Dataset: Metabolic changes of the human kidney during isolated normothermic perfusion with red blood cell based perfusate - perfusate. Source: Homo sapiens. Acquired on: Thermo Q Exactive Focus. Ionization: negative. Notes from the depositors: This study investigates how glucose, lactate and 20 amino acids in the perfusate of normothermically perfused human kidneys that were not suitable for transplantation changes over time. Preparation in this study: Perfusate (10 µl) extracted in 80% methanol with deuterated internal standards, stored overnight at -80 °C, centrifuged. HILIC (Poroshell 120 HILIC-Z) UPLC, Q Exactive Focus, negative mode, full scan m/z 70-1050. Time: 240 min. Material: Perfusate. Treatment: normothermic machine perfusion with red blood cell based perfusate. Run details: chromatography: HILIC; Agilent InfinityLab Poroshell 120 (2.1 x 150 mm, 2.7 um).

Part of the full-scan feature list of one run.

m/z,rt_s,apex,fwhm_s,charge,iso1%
125.900,1179,3.9e4,6,-,-
168.050,1183,1.5e5,325,-,-
76.970,1183,1.1e5,3,-,-
79.956,1183,2.9e4,6,-,-
140.986,1184,6.3e4,15,-,-
153.992,1185,4.1e4,222,-,-
125.900,1186,3.6e4,7,-,-
96.977,1186,1.3e5,3,-,-
167.057,1187,1.8e5,330,-,-
132.030,1187,2.9e4,65,-,-
76.970,1188,1.2e5,7,-,-
187.072,1188,3.6e4,79,-,-
119.069,1188,4.2e4,13,-,-
249.986,1188,3.2e4,72,-,-
229.119,1188,7.4e4,93,-,-
148.973,1189,2.9e4,59,-,-
96.977,1190,1.3e5,4,-,-
119.001,1190,4.0e4,11,-,-
79.956,1192,2.9e4,5,-,-
248.988,1192,3.6e4,53,-,-
615.174,1193,7.3e4,96,-,-
186.077,1194,9.5e4,120,-,-
244.961,1194,8.0e4,205,-,-
288.082,1196,9.9e4,122,-,-
140.986,1196,5.8e4,34,-,-
125.900,1196,3.8e4,12,-,-
220.971,1198,6.7e4,93,-,-
154.947,1199,1.2e5,171,-,-
119.070,1199,4.1e4,4,-,-
96.977,1199,1.5e5,9,-,-
292.115,1199,4.1e4,72,-,-
304.078,1200,5.0e4,109,-,-
436.059,1201,1.0e5,151,-,-
348.934,1201,4.5e4,87,-,-
119.070,1201,3.6e4,3,-,-
368.081,1201,1.2e5,129,-,-
214.022,1201,3.5e4,81,-,-
557.150,1202,4.0e4,121,-,-
96.977,1203,1.4e5,3,-,-
222.968,1205,3.0e4,84,-,-
